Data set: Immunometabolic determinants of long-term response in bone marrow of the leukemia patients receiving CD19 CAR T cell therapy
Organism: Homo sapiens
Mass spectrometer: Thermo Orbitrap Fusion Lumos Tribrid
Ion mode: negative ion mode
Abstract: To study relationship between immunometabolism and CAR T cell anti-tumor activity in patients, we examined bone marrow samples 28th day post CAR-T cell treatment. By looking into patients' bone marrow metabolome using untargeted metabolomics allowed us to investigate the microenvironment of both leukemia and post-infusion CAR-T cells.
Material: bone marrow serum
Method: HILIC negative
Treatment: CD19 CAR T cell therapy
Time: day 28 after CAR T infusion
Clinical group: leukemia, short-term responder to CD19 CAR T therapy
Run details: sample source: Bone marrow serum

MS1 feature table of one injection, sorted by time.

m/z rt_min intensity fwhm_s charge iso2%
264.9506 6.56 7.1e4 15 - -
258.0749 6.57 1.6e5 3 - -
290.9689 6.57 1.4e5 8 - -
165.0194 6.57 7.8e4 9 - -
186.0772 6.58 4.8e5 3 1 -
208.9345 6.58 4.0e5 9 - -
298.0700 6.58 3.7e5 15 1 38
283.0786 6.58 3.7e5 4 1 -
211.0975 6.58 3.2e5 3 - -
117.0193 6.58 2.8e5 13 - -
285.9999 6.58 2.4e5 21 - -
325.0890 6.58 2.3e5 7 - -
245.1395 6.58 1.7e5 3 - -
210.9316 6.58 1.7e5 9 - -
116.0717 6.58 1.6e5 14 - -
455.2290 6.58 1.4e5 3 - -
355.0129 6.58 1.3e5 3 - -
188.0928 6.58 1.2e5 4 - -
189.0768 6.58 1.2e5 4 - -
257.0627 6.58 1.1e5 3 - -
272.0623 6.58 1.1e5 3 - -
137.0356 6.58 1.1e5 5 - -
201.0881 6.58 9.2e4 3 - -
309.1709 6.58 8.6e4 28 - -
229.1081 6.58 7.7e4 5 - -
432.9538 6.58 7.2e4 11 - -
544.2597 6.58 7.1e4 5 - -
197.0819 6.60 1.0e6 3 1 -
171.0663 6.60 8.1e5 3 1 -
217.0483 6.60 5.2e5 3 - -
350.0389 6.60 4.9e5 3 1 9
245.0433 6.60 4.8e5 6 1 35
283.0685 6.60 4.7e5 3 - -
243.1238 6.60 2.5e5 3 1 -
181.0143 6.60 2.3e5 3 - -
430.0056 6.60 2.1e5 4 - -
316.0511 6.60 2.1e5 3 - -
127.0764 6.60 2.1e5 3 - -
219.0455 6.60 1.7e5 3 - -
239.0245 6.60 1.7e5 3 - -
144.0454 6.60 1.6e5 7 - -
181.0718 6.60 1.5e5 3 - -
128.0353 6.60 1.2e5 6 - -
153.0921 6.60 1.2e5 3 - -
95.9761 6.60 9.5e4 3 - -
199.0976 6.60 9.4e4 17 - -
149.0461 6.60 9.4e4 7 - -
178.0371 6.60 9.0e4 4 - -
432.0026 6.60 8.2e4 5 - -
271.6257 6.60 8.2e4 4 2 -
212.0023 6.60 7.6e4 3 - -
131.0349 6.60 8.0e5 3 1 -
187.0976 6.60 6.6e5 3 1 -
271.9630 6.60 6.0e5 3 - -
190.0510 6.60 3.3e5 5 - -
207.0774 6.60 2.6e5 5 1 -
202.9289 6.60 1.9e5 3 - -
146.0611 6.60 1.1e5 5 - -
394.0288 6.60 1.0e5 3 - -
230.0128 6.60 7.7e4 2 - -
87.0452 6.60 7.3e4 3 - -
131.0906 6.61 8.1e5 6 1 -
173.0819 6.61 5.7e5 3 - -
272.9691 6.61 2.5e5 3 - -
185.0819 6.61 1.7e5 3 - -
523.3160 6.61 1.2e5 3 1 -
323.1630 6.61 9.4e4 4 - -
203.9351 6.61 7.0e4 3 - -
159.9460 6.61 7.0e4 5 - -
105.0162 6.62 4.9e5 3 - -
212.0904 6.62 3.7e5 6 1 -
165.1484 6.62 1.9e5 6 - -
273.9759 6.62 6.9e4 3 - -
174.0772 6.63 1.2e5 3 - -
310.1509 6.63 8.6e4 3 - -
143.0350 6.63 7.9e4 9 - -
179.0561 6.64 4.1e5 3 1 -
242.0518 6.64 1.7e5 11 - -
269.0878 6.64 9.5e4 5 - -
321.1473 6.64 8.8e4 9 - -
128.0717 6.65 1.5e5 6 - -
182.0319 6.65 1.2e5 11 - -
261.0286 6.65 8.8e4 3 - -
168.0601 6.67 1.6e5 5 - -
219.0455 6.67 1.2e5 4 - -
257.0350 6.68 3.2e5 3 1 -
279.0170 6.68 1.4e5 3 - -
314.9937 6.68 7.6e4 3 - -
539.2506 6.68 1.6e5 4 1 -
145.0142 6.69 5.7e5 4 1 -
176.0928 6.69 1.4e5 5 - -
257.8192 6.69 8.4e4 5 - -
255.8222 6.69 8.3e4 5 - -
146.9830 6.70 9.2e4 10 - -
199.0585 6.72 3.7e5 16 - -
156.0527 6.73 2.9e5 17 - -
194.9058 6.74 5.1e5 3 - -
208.9346 6.74 4.7e5 4 - -
357.1094 6.74 4.6e5 3 1 -
189.0405 6.74 4.1e5 4 1 -
146.9659 6.74 3.6e5 4 - -
116.9724 6.74 2.2e5 10 - -
210.9315 6.74 2.1e5 4 - -
170.8332 6.74 1.6e5 4 - -
232.9247 6.74 1.5e5 4 - -
98.9719 6.74 1.4e5 7 - -
171.9469 6.74 1.3e5 10 - -
286.9120 6.74 1.1e5 3 - -
236.9529 6.74 1.1e5 4 - -
168.8362 6.74 1.1e5 4 - -
415.0682 6.74 1.0e5 3 - -
172.8305 6.74 1.0e5 4 - -
118.9695 6.74 8.1e4 10 - -
195.9058 6.74 7.5e4 3 - -
194.9886 6.74 7.0e4 14 - -
116.0099 6.75 1.5e5 12 - -
118.9268 6.75 9.7e4 5 - -
212.0904 6.76 3.8e5 4 1 -
130.0510 6.76 2.8e5 3 - -
96.9762 6.76 1.7e5 13 - -
186.0772 6.76 1.6e5 4 - -
88.0404 6.76 1.3e5 4 - -
218.0934 6.76 1.1e5 13 - -
328.1515 6.76 1.1e5 7 - -
470.0879 6.76 9.5e4 4 - -
218.1033 6.76 3.8e5 3 - -
341.9661 6.76 1.4e5 7 - -
473.9695 6.76 1.3e5 3 - -
288.9957 6.77 5.6e5 22 - -
432.0024 6.77 2.3e5 4 - -
372.0207 6.77 1.8e5 4 1 -
296.9830 6.77 9.9e4 5 - -
451.9877 6.77 9.8e4 4 - -
498.0141 6.77 7.1e4 4 - -
430.0055 6.78 6.5e5 4 - -
476.0321 6.78 1.8e5 4 - -
417.0138 6.78 9.8e4 4 - -
316.0510 6.80 8.6e5 4 1 4
454.0501 6.80 6.7e5 4 1 8
319.0203 6.80 6.5e5 4 1 8
195.0345 6.80 2.8e5 4 1 -
195.0448 6.80 2.4e5 4 - -
163.0084 6.80 2.2e5 4 - -
410.0601 6.80 1.8e5 4 1 -
208.0060 6.80 1.7e5 4 - -
318.0125 6.80 1.6e5 4 - -
282.9965 6.80 1.5e5 4 - -
539.1394 6.80 1.4e5 4 1 -
72.9931 6.80 1.1e5 21 - -
286.0404 6.80 1.1e5 4 - -
275.0305 6.80 1.0e5 4 - -
306.0490 6.80 9.7e4 4 - -
110.0070 6.80 7.7e4 4 - -
348.0410 6.80 7.0e4 4 - -
416.0108 6.81 6.3e5 4 - -
155.0018 6.81 2.8e5 23 - -
94.9806 6.81 1.5e5 23 - -
285.0325 6.81 1.1e5 4 - -
431.0083 6.81 9.8e4 4 - -
231.1350 6.81 9.6e4 3 - -
224.0565 6.81 8.4e4 6 - -
172.9579 6.83 5.5e5 3 - -
431.9848 6.83 5.4e5 2 1 -
196.9943 6.83 2.7e5 3 - -
208.9346 6.83 1.5e5 2 - -
154.9474 6.83 1.4e5 3 - -
202.9390 6.83 1.4e5 3 - -
232.9247 6.83 1.3e5 2 - -
293.0491 6.83 9.6e4 3 - -
210.9314 6.83 8.2e4 3 - -
138.0196 6.83 7.5e4 71 - -
119.0169 6.84 6.6e5 17 1 -
221.0307 6.84 4.8e5 2 - -
87.0200 6.84 4.6e5 4 - -
269.0878 6.84 3.4e5 2 - -
179.0381 6.84 3.2e5 21 - -
181.0718 6.84 2.9e5 3 - -
132.9463 6.84 2.4e5 2 - -
228.0643 6.84 1.1e5 4 - -
156.7203 6.87 7.5e4 5 - -
187.0014 6.88 6.0e5 7 1 8
646.8774 6.88 5.6e5 4 1 44
356.9415 6.88 1.7e5 4 - -
338.9294 6.88 1.5e5 4 - -
178.2954 6.88 1.4e5 3 - -
744.8545 6.88 1.1e5 3 - -
160.9931 6.88 9.1e4 4 - -
171.0066 6.88 9.0e4 5 - -
97.9772 6.88 7.2e4 4 - -
157.9981 6.88 7.1e4 4 - -
142.9752 6.89 9.2e5 5 1 7
132.9464 6.89 2.5e5 12 - -
454.9191 6.89 1.7e5 4 1 -
436.9067 6.89 1.3e5 4 - -
134.9436 6.89 1.1e5 13 - -
394.2520 6.89 9.9e4 5 - -
552.8967 6.89 9.9e4 4 - -
336.9712 6.91 2.2e5 14 1 15
210.9626 6.92 2.5e5 8 - -
434.9483 6.92 1.6e5 12 - -
